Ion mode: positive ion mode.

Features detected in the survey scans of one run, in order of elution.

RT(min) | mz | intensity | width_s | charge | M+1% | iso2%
5.61 | 169.977 | 1.1e1 | 5 | - | - | -
5.63 | 159.967 | 1.6e1 | 4 | - | - | -
5.63 | 143.956 | 1.0e1 | 8 | - | - | -
5.64 | 659.185 | 6.8e1 | 5 | - | - | -
5.64 | 145.925 | 1.3e1 | 3 | - | - | -
5.65 | 661.189 | 1.1e1 | 4 | - | - | -
5.66 | 110.015 | 1.7e1 | 13 | - | - | -
5.66 | 829.178 | 1.0e1 | 4 | - | - | -
5.68 | 209.082 | 9.1e0 | 2 | - | - | -
5.69 | 115.964 | 1.9e1 | 6 | - | - | -
5.71 | 186.958 | 4.1e1 | 8 | 1 | 12 | -
5.71 | 112.012 | 2.0e1 | 6 | - | - | -
5.73 | 493.129 | 3.5e1 | 4 | - | - | -
5.73 | 711.177 | 2.3e1 | 6 | - | - | -
5.73 | 154.977 | 1.6e1 | 5 | - | - | -
5.73 | 115.960 | 1.4e1 | 4 | - | - | -
5.75 | 169.975 | 1.8e1 | 6 | - | - | -
5.77 | 655.162 | 1.5e1 | 4 | - | - | -
5.77 | 114.972 | 1.3e1 | 9 | - | - | -
5.77 | 285.167 | 1.2e1 | 3 | - | - | -
5.78 | 141.956 | 3.7e1 | 7 | - | - | -
5.78 | 112.016 | 2.9e1 | 30 | - | - | -
5.78 | 171.989 | 1.0e1 | 8 | - | - | -
5.78 | 412.033 | 3.7e1 | 5 | - | - | -
5.78 | 159.969 | 1.4e1 | 9 | - | - | -
5.80 | 157.998 | 1.1e1 | 3 | - | - | -
5.80 | 159.963 | 1.0e1 | 5 | - | - | -
5.81 | 741.219 | 1.1e1 | 3 | - | - | -
5.82 | 579.131 | 6.5e1 | 4 | 1 | 38 | -
5.82 | 130.967 | 5.1e1 | 8 | - | - | -
5.84 | 186.957 | 3.9e1 | 5 | - | - | -
5.84 | 831.200 | 1.4e1 | 8 | - | - | -
5.84 | 110.016 | 1.7e1 | 9 | - | - | -
5.85 | 113.962 | 6.4e1 | 6 | - | - | -
5.89 | 139.982 | 1.5e1 | 3 | - | - | -
5.89 | 139.036 | 4.2e1 | 6 | - | - | -
5.89 | 233.992 | 1.5e1 | 5 | - | - | -
5.89 | 171.994 | 1.0e1 | 5 | - | - | -
5.90 | 827.269 | 1.5e1 | 4 | - | - | -
5.91 | 329.983 | 3.1e1 | 3 | - | - | -
